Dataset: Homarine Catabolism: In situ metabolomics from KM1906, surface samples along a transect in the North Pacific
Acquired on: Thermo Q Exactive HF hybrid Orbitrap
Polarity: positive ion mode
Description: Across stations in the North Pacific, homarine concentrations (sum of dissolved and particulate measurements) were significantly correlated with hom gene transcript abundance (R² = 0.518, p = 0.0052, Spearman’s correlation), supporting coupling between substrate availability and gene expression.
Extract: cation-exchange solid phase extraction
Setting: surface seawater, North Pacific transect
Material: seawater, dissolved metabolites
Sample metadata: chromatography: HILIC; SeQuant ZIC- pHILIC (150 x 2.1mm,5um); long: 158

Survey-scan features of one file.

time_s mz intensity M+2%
110 287.162 9.4e4 -
110 176.107 8.4e4 -
110 179.091 7.8e4 -
110 138.055 7.5e4 -
110 218.175 6.8e4 -
110 242.222 6.4e4 -
110 369.135 5.9e4 -
110 165.102 5.7e4 -
110 105.045 4.5e4 -
110 183.522 4.5e4 -
110 158.096 3.9e4 -
110 160.133 3.7e4 -
110 117.111 3.4e4 -
111 121.101 1.0e5 -
111 161.059 4.4e4 -
111 82.066 4.3e4 -
111 178.986 4.2e4 -
111 256.263 3.5e4 -
111 215.052 3.5e4 -
112 223.154 9.0e4 -
112 182.118 8.9e4 -
112 278.081 6.7e4 -
112 345.168 6.6e4 -
112 62.982 5.8e4 -
112 346.174 5.3e4 -
112 336.326 4.9e4 -
112 103.076 4.8e4 -
112 227.321 4.6e4 -
112 204.065 4.5e4 -
112 133.084 3.2e4 -
112 206.117 3.0e4 -
113 229.191 1.0e5 -
113 159.113 9.5e4 -
113 127.075 6.5e4 -
113 264.102 5.3e4 -
113 81.070 5.2e4 -
113 183.149 4.9e4 -
113 302.185 4.6e4 -
113 184.076 4.5e4 -
113 99.081 3.9e4 -
113 93.045 3.2e4 -
113 290.081 3.1e4 -
114 347.242 1.1e5 -
114 348.248 5.9e4 -
114 384.403 4.8e4 -
114 244.154 3.2e4 -
114 324.167 2.9e4 -
114 301.178 2.8e4 -
115 424.263 3.9e4 -
115 199.144 3.9e4 -
115 222.149 3.4e4 -
116 140.107 1.1e5 -
116 198.112 6.6e4 -
116 168.065 4.5e4 -
116 91.051 3.4e4 -
116 151.086 3.3e4 -
116 106.053 2.9e4 -
117 229.154 7.9e4 -
117 144.081 7.2e4 -
117 150.112 6.0e4 -
117 192.065 5.1e4 -
117 208.127 4.3e4 -
117 248.222 4.1e4 -
117 298.156 3.8e4 -
117 193.133 3.7e4 -
117 159.092 2.6e4 -
118 283.175 1.1e5 -
118 121.029 8.4e4 -
118 181.065 2.5e4 -
118 332.185 2.4e4 -
119 284.139 1.1e5 -
119 209.138 6.6e4 -
119 279.134 4.9e4 -
119 222.112 4.4e4 -
119 120.081 3.1e4 -
119 138.112 6.3e4 -
119 286.117 5.6e4 -
119 225.110 5.5e4 -
119 193.060 5.4e4 -
119 250.070 4.8e4 -
119 131.086 3.9e4 -
119 123.097 2.6e4 -
120 343.295 6.2e4 -
120 148.039 3.9e4 -
120 213.054 3.6e4 -
120 174.091 3.5e4 -
120 171.092 2.5e4 -
121 85.065 1.0e5 -
121 301.097 8.7e4 -
121 220.154 8.0e4 -
121 147.080 3.6e4 -
121 150.085 3.4e4 -
122 111.044 9.2e4 -
122 286.012 7.8e4 -
123 268.061 1.0e5 -
123 141.102 3.2e4 -
123 226.086 2.6e4 -
123 213.113 2.5e4 -
123 229.072 2.4e4 -
124 145.076 1.0e5 -
